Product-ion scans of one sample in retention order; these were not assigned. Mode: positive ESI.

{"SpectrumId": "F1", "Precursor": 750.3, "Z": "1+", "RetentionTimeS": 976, "mzs": [750.3,750.3,590.7,528.8,496.8,495.8,487.3,412.9,311.6,269.3,243.3,232.0,217.1,193.2,188.0,173.5,97.1], "intensities": [2,100,1,1,9,23,1,1,2,1,2,1,1,1,1,9,1]}

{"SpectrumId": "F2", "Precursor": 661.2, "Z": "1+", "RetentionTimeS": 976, "mzs": [661.2,644.1,643.1,486.0,485.0,467.9,466.9,448.9,302.6,285.6,284.6,266.5,200.4,95.2], "intensities": [5,5,9,25,66,40,100,7,6,5,27,15,14,3]}

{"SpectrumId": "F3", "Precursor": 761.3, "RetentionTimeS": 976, "mzs": [721.2,703.2,625.9,565.0,564.0,325.6,314.6,313.6,251.4], "intensities": [100,6,3,12,24,5,3,14,4]}

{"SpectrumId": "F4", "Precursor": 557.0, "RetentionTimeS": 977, "mzs": [557.4,557.0,540.0,516.8,515.8,372.6,371.6,353.2,327.5,295.2,283.5,283.5,251.4,239.4,227.2,217.1,177.3,173.5,173.5,159.1,141.2,133.2,130.2,91.1,90.2,89.1,81.2,81.0], "intensities": [4,28,7,4,11,20,96,14,12,3,12,5,9,4,60,43,25,15,4,16,4,86,4,13,5,100,3,9]}

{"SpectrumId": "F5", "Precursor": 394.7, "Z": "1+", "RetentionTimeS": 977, "mzs": [377.7,196.3,195.3,177.3,173.5,173.5,151.2,133.2,89.1], "intensities": [4,8,100,7,4,11,6,31,41]}

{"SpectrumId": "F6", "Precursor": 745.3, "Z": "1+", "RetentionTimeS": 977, "mzs": [705.2,549.0,548.0,519.9,314.6,313.6,312.6,311.6,245.4,237.5,173.5,121.2,101.2,97.2,95.2,83.2], "intensities": [31,24,36,4,5,11,24,100,3,3,3,4,4,5,7,4]}

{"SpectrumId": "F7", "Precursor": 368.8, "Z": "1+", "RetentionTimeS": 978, "mzs": [368.8,324.6,173.5], "intensities": [100,29,2]}

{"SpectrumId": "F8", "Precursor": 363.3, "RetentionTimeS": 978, "mzs": [227.2,195.3,173.5,159.1,151.2,133.2,91.1,89.1], "intensities": [28,8,9,53,3,5,100,10]}

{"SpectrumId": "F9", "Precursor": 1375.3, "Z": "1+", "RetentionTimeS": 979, "mzs": [1019.2,701.2,700.2,699.2,648.3,524.0,523.0,247.2,240.7,205.0,197.5,190.5,173.5,173.5,162.8,157.6,152.2,136.6,132.7,131.6,130.3,121.3], "intensities": [7,12,100,94,5,28,29,5,6,5,5,5,39,33,4,4,4,4,4,4,4,4]}

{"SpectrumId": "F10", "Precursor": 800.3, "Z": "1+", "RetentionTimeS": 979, "mzs": [797.9,793.2,548.4,544.9,529.8,498.8,476.1,437.6,380.9,364.7,351.9,310.0,222.2,220.6,219.1,198.0,194.2,194.2,188.8,186.5,174.0,173.6,173.5,155.7,133.9,122.5,99.1,89.5], "intensities": [26,28,28,33,34,46,26,35,29,36,29,23,23,22,24,26,22,26,25,24,22,20,100,20,21,16,17,16]}

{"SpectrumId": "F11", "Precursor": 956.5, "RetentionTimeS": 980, "mzs": [956.5,722.2,721.2,700.1,661.0,660.0,497.8,313.6,309.8,248.6,244.1,227.9,212.4,208.5,173.5,173.5,161.7,161.4,146.9,146.8,143.3,131.6,130.5,123.6,120.5,120.0,110.7,106.4], "intensities": [100,11,38,15,18,29,12,9,9,9,10,7,8,7,12,9,7,6,10,10,6,7,8,6,7,6,7,8]}

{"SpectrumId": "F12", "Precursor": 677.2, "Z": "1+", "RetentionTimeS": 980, "mzs": [660.1,659.1,502.0,501.0,483.9,482.9,464.9,285.6,284.6,267.6,266.5,216.4,95.2], "intensities": [3,6,23,58,39,100,7,4,21,3,17,11,3]}

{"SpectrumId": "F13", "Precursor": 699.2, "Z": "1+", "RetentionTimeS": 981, "mzs": [699.2,699.1,699.1,699.0,565.0,524.0,523.0,173.5], "intensities": [100,1,2,1,1,14,32,2]}

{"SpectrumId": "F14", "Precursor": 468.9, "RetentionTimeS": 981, "mzs": [468.9,451.8,284.5,283.5,239.4,195.3,177.3,134.2,133.2,90.2,89.1], "intensities": [5,7,11,100,12,3,15,4,50,4,73]}

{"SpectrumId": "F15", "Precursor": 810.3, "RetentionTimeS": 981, "mzs": [810.3,538.4,532.9,514.1,497.8,403.6,402.3,364.0,266.2,255.5,242.8,227.2,173.5,173.5,169.7,160.6,159.1,153.8,149.7,143.5,140.3,140.0,130.1,126.9,111.6,111.1,107.1,90.2], "intensities": [100,6,5,5,11,5,7,5,14,5,4,14,20,20,4,4,7,4,4,4,4,4,6,4,3,3,3,3]}

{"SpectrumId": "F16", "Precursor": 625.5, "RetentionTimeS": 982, "mzs": [433.0,425.9,421.3,405.8,363.3,353.2,251.0,227.2,217.1,194.3,188.0,183.5,174.3,173.5,173.5,169.7,161.7,159.1,151.8,147.4,113.9,96.4,91.1,81.0], "intensities": [11,8,31,9,12,35,8,95,100,9,8,8,9,32,19,8,8,42,10,8,8,9,26,24]}

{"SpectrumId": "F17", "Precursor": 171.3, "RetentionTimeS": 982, "mzs": [171.3,167.8,155.1,146.9,146.8,146.8,130.3,130.2,127.7,120.8,106.3,100.2,89.2,88.8,83.2,72.1,70.1,69.1,68.4,64.8,63.0,57.1,55.1], "intensities": [100,5,4,4,8,5,36,6,4,5,4,6,54,4,20,81,9,4,4,4,6,6,24]}

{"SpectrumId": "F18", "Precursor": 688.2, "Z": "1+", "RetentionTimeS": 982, "mzs": [671.2,670.2,653.1,620.0,513.0,503.8,495.0,399.7,398.7,381.7,380.7,367.7,351.6,350.6,338.6,320.6,284.6,254.5,228.5,177.3,173.5,173.5,144.2,133.2,126.2,96.1,89.1,84.1], "intensities": [60,67,6,6,31,27,46,13,43,8,16,7,12,44,38,11,9,10,6,14,31,42,100,39,38,27,30,20]}

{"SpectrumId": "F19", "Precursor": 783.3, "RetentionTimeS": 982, "mzs": [783.3,700.3,582.0,581.0,526.8,427.7,328.0,316.4,227.2,175.9,174.6,173.6,173.5,170.8,151.2,146.3,137.3,124.8,123.2,119.7,117.2,116.2,115.1,103.7,102.8], "intensities": [100,5,9,16,6,5,5,5,5,4,4,9,27,3,4,3,4,3,3,3,3,3,3,2,3]}

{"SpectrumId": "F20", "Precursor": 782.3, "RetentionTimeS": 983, "mzs": [782.3,722.2,695.7,660.2,581.0,580.0,531.8,526.8,525.8,493.6,443.3,387.9,355.1,342.4,319.1,313.6,307.2,291.5,265.6,233.4,225.3,175.3,173.5,173.5,156.2,117.2,87.0,86.9], "intensities": [100,3,2,2,8,18,2,3,10,2,2,2,2,2,2,2,3,2,2,3,2,3,15,6,2,4,2,2]}

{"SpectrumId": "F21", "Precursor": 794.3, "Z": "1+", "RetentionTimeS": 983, "mzs": [794.3,685.2,566.0,537.8,511.8,497.8,496.3,471.0,430.4,414.6,368.2,332.5,313.6,286.8,283.5,282.1,244.4,243.3,206.0,202.1,184.2,183.0,181.7,173.5,173.5,152.9,125.0,114.5], "intensities": [100,4,6,4,5,8,4,5,4,4,5,3,7,4,7,4,4,4,3,3,4,4,3,31,14,3,3,3]}

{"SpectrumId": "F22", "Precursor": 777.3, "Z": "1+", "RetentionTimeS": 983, "mzs": [777.3,710.2,591.9,577.4,498.9,497.9,401.0,357.1,342.3,317.9,314.6,313.6,306.9,270.2,259.4,201.6,173.5,167.5,152.8,149.1,146.9,146.9,146.8,143.0,133.2,129.2,99.2,89.1], "intensities": [12,100,10,6,15,28,8,6,6,6,12,59,6,7,28,5,10,5,5,5,7,8,5,6,12,6,5,5]}

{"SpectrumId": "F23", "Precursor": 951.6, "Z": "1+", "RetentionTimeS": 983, "mzs": [735.2,622.6,593.1,592.1,541.4,519.2,353.6,314.6,313.6,251.5,204.5,197.2,193.0,191.7,183.3,181.0,173.5,173.5,169.3,169.2,152.7,149.6,133.4,121.0,119.1,116.1,114.3,104.1], "intensities": [7,7,100,79,7,6,23,20,29,15,6,5,5,5,28,5,52,17,7,5,5,5,4,4,4,4,4,4]}

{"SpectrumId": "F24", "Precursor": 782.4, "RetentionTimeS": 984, "mzs": [782.3,581.0,580.0,526.8,525.8,513.9,443.3,408.1,359.1,330.0,313.6,307.2,306.9,272.1,241.8,233.4,231.8,227.2,219.0,200.5,175.3,173.5,173.5,162.4,146.9,136.0,127.2,117.2], "intensities": [100,23,32,7,14,7,7,7,6,7,6,7,7,6,6,7,7,11,6,6,10,31,11,7,7,6,6,10]}

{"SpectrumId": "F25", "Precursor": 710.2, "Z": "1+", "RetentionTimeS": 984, "mzs": [710.3,710.2,583.5,535.0,439.7,438.7,285.9,225.0,200.1,193.5,173.5,159.1,137.7,120.5,118.2,91.2,91.1], "intensities": [3,100,3,5,3,6,2,2,2,2,31,3,3,2,2,2,3]}

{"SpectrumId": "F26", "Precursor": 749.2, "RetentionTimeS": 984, "mzs": [749.2,523.9,523.9,523.8,511.7,495.8,313.6,285.4,211.3,211.3,184.3,173.5,173.5], "intensities": [26,4,100,9,4,8,5,8,14,4,3,5,26]}

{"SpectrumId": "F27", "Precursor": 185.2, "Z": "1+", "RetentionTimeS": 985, "mzs": [185.4,185.3,185.3,185.2,185.2,182.2,181.2,173.5,169.7,162.1,145.1,144.1,143.1,142.1,141.1,140.1,126.1,121.1,118.1,117.1,99.1,93.9,91.6,82.7,62.0,59.9,59.0,58.0], "intensities": [4,6,4,5,9,8,8,18,4,8,17,71,5,5,100,95,6,23,66,59,4,4,4,3,17,3,4,4]}

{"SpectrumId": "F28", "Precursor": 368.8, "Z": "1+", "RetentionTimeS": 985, "mzs": [368.8,324.6,173.5,101.2], "intensities": [100,22,2,1]}

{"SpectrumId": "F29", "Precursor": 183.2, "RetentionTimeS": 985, "mzs": [142.1,142.1,129.1,119.1,114.1,101.1,60.0,57.0], "intensities": [76,3,4,100,18,28,28,3]}

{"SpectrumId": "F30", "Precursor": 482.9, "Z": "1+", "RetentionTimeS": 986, "mzs": [482.9,482.9,465.8,284.5,283.5,239.4,195.3,177.3,173.5,134.2,133.2,130.2,89.1], "intensities": [9,5,5,16,100,5,4,17,7,4,51,7,62]}

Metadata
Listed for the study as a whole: Synechococcus, environmental samples
Instrument: Orbitrap ID-X
Preparation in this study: Solid-phase extraction (PPL) of marine DOM and algal extracts; LC-MS/MS on Orbitrap ID-X, positive mode, data-dependent MS2.
Material: algal extract
Extract: PPL solid-phase extraction
Method: Orbitrap ID-X, positive mode, MS2
Dataset: DOM Interlab-LCMS 2021 - lab13
